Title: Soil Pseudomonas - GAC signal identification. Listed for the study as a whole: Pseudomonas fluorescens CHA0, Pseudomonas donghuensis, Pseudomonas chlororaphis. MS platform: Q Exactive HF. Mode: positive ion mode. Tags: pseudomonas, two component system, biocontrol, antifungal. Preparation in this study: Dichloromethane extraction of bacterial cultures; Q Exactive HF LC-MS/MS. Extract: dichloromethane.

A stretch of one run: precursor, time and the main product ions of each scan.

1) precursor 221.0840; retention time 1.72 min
{221.084, 11} {121.065, 4} {91.058, 100} {73.047, 37}

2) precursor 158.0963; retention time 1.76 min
{158.096, 100} {153.956, 4} {146.961, 6} {128.951, 5} {125.003, 82} {113.060, 6} {106.992, 19} {97.008, 29} {78.998, 7} {72.081, 7} {55.935, 8}

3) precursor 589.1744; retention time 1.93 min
{353.130, 5} {346.056, 17} {345.053, 48} {343.077, 8} {318.060, 15} {317.058, 100} {317.017, 8} {301.061, 20} {299.045, 11} {215.004, 5} {137.022, 5} {125.942, 6}

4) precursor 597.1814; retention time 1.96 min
{569.189, 14} {371.072, 29} {353.060, 9} {343.076, 100} {327.081, 4} {325.063, 7} {225.026, 3} {125.892, 3}

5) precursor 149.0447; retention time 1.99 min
{149.045, 70} {131.068, 23} {121.048, 71} {121.028, 29} {120.044, 16} {115.970, 14} {93.037, 53} {91.058, 100} {75.027, 28} {73.047, 45} {56.945, 10} {50.983, 9}

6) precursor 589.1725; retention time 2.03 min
{346.055, 9} {345.051, 13} {343.076, 7} {318.060, 33} {318.021, 5} {317.058, 100} {303.333, 8} {301.062, 6} {299.047, 8} {201.114, 5} {181.113, 4} {174.123, 7} {173.120, 14} {104.062, 9} {70.066, 18} {66.940, 3} {57.085, 4}

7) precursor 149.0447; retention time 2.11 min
{149.045, 51} {132.052, 88} {131.049, 14} {121.029, 43} {104.058, 24} {93.037, 50} {91.058, 100} {75.027, 28} {73.047, 49} {65.039, 21}

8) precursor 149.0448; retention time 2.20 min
{149.045, 53} {132.053, 20} {131.049, 14} {121.038, 9} {121.028, 33} {102.019, 9} {93.037, 57} {91.058, 100} {75.027, 20} {73.047, 38}

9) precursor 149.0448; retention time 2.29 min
{149.045, 59} {133.015, 14} {130.067, 10} {127.984, 10} {121.029, 36} {120.955, 10} {115.970, 15} {93.037, 46} {91.058, 100} {75.027, 17} {73.047, 34} {65.039, 10}

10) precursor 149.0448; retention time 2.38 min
{149.044, 58} {121.028, 32} {115.970, 10} {105.014, 9} {93.037, 37} {91.058, 100} {75.027, 28} {73.047, 42} {50.966, 9}

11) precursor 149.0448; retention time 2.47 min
{149.045, 56} {121.038, 14} {121.028, 53} {93.037, 56} {91.058, 100} {75.026, 20} {73.047, 42} {60.934, 10}

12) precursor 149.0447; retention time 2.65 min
{149.044, 48} {131.023, 13} {121.039, 19} {121.028, 46} {93.037, 42} {91.058, 100} {75.026, 21} {73.047, 43} {65.039, 22}

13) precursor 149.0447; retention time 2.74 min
{149.045, 58} {121.038, 13} {121.028, 42} {117.125, 10} {115.970, 14} {93.037, 46} {91.058, 100} {75.026, 28} {73.047, 43} {67.091, 9} {65.039, 11}

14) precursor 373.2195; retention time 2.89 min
{373.219, 100} {331.171, 14} {221.082, 16} {103.854, 5} {91.058, 12}

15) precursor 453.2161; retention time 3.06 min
{340.101, 20} {339.098, 7} {252.138, 6} {229.154, 58} {225.069, 100} {225.043, 4} {219.961, 7} {219.936, 5} {197.074, 19} {183.149, 5} {177.066, 24} {149.071, 31} {138.052, 4} {70.066, 88} {61.011, 83}

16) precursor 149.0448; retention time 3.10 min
{149.045, 55} {133.015, 10} {121.039, 11} {121.028, 47} {107.086, 11} {93.037, 49} {91.058, 100} {75.027, 26} {73.047, 43} {65.039, 14} {51.039, 9}

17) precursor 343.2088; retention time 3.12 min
{343.208, 100} {322.827, 3} {309.749, 3} {301.160, 12} {258.906, 3} {258.872, 3} {219.837, 10} {211.151, 3} {184.900, 3} {91.058, 3} {78.040, 3} {70.066, 5}

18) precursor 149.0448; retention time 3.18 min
{149.045, 52} {121.101, 11} {121.028, 42} {93.037, 40} {91.058, 100} {89.869, 11} {75.909, 11} {75.027, 32} {73.047, 34} {65.039, 14}

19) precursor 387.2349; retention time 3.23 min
{387.234, 100} {345.187, 15} {303.328, 6} {83.985, 3}

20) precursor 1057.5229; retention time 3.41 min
{380.158, 9} {303.344, 5} {303.311, 6} {283.108, 46} {255.112, 100} {229.154, 14} {227.118, 60} {130.065, 10} {98.914, 4}

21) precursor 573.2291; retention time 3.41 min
{573.229, 100} {515.220, 10} {303.324, 5} {273.118, 61} {256.137, 4} {137.146, 4} {75.098, 4} {62.982, 10}

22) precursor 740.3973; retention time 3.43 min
{484.255, 4} {365.179, 5} {268.128, 4} {229.154, 37} {217.133, 19} {211.107, 5} {70.066, 100}

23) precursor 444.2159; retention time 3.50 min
{229.155, 26} {188.074, 13} {70.066, 100} {61.011, 11}

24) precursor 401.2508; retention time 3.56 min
{401.250, 100} {359.203, 13} {220.890, 7} {181.885, 2} {74.097, 16} {70.065, 2}

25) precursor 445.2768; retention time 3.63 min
{445.277, 100} {443.031, 3} {403.229, 14} {363.851, 3} {359.027, 7} {225.024, 4} {224.007, 4} {181.095, 3} {167.056, 5} {91.058, 14} {73.047, 5} {71.018, 3}

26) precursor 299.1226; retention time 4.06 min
{299.123, 100} {285.028, 7} {255.133, 95} {195.138, 13}

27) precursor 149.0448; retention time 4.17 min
{149.044, 55} {121.064, 43} {121.038, 12} {121.029, 62} {93.037, 54} {91.058, 100} {75.027, 40} {73.047, 41} {65.039, 21}

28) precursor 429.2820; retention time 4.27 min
{429.282, 100} {387.234, 12} {359.029, 2} {303.318, 3} {262.321, 2} {233.244, 2} {167.055, 2} {133.065, 17} {126.130, 1} {119.085, 3} {91.057, 3}

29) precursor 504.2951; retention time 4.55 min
{133.065, 18} {74.097, 100} {57.071, 11}

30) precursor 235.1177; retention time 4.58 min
{227.076, 35} {225.097, 75} {211.081, 4} {207.087, 5} {199.045, 50} {197.066, 75} {185.029, 5} {183.050, 28} {181.034, 4} {179.107, 11} {179.054, 8} {172.993, 10} {171.014, 100} {169.034, 79} {165.039, 3} {156.998, 13} {155.019, 45} {153.003, 8} {151.024, 11} {133.064, 13} {57.070, 15}

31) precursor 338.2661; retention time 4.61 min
{338.265, 100} {221.068, 16} {138.050, 40} {124.112, 14}

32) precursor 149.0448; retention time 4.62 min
{149.045, 52} {121.065, 15} {121.028, 44} {106.951, 12} {93.037, 42} {91.058, 100} {75.027, 18} {73.047, 47} {65.039, 20}

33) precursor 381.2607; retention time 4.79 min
{381.261, 100} {234.149, 11} {225.042, 8} {225.020, 7} {173.078, 6} {171.062, 21}

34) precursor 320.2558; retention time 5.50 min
{320.255, 100} {220.238, 9} {166.087, 18} {120.081, 34}

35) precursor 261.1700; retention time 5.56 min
{253.128, 37} {251.149, 66} {237.133, 20} {235.117, 5} {233.138, 4} {227.076, 28} {225.097, 90} {223.118, 49} {211.081, 5} {209.102, 20} {207.087, 9} {205.106, 5} {199.045, 46} {197.066, 100} {195.087, 27} {185.029, 4} {183.050, 17} {181.071, 12} {181.034, 3} {179.055, 9} {177.076, 4} {172.993, 5} {171.014, 67} {169.035, 91} {167.055, 16} {165.040, 4} {156.998, 5} {155.019, 21} {153.003, 8} {151.024, 13} {149.045, 4}

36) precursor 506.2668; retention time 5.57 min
{119.086, 14} {74.097, 100} {57.071, 11}

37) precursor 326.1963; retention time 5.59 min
{303.180, 21} {237.097, 41} {221.102, 11} {219.086, 4} {171.014, 100} {155.019, 19} {153.003, 10}

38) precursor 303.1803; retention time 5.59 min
{303.181, 32} {237.097, 39} {225.048, 4} {221.102, 16} {171.014, 100} {167.974, 6} {165.979, 4} {155.019, 18} {153.003, 11}

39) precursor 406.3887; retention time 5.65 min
{303.341, 4} {74.097, 100} {57.070, 10}

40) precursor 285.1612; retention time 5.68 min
{285.161, 100} {253.135, 2} {237.097, 8} {229.099, 24} {221.102, 3} {211.088, 5} {197.073, 5} {181.077, 2} {173.036, 3} {171.014, 48} {155.018, 10} {153.003, 4} {95.086, 2} {83.085, 2} {71.086, 2} {69.070, 2} {57.071, 13} {55.055, 3}
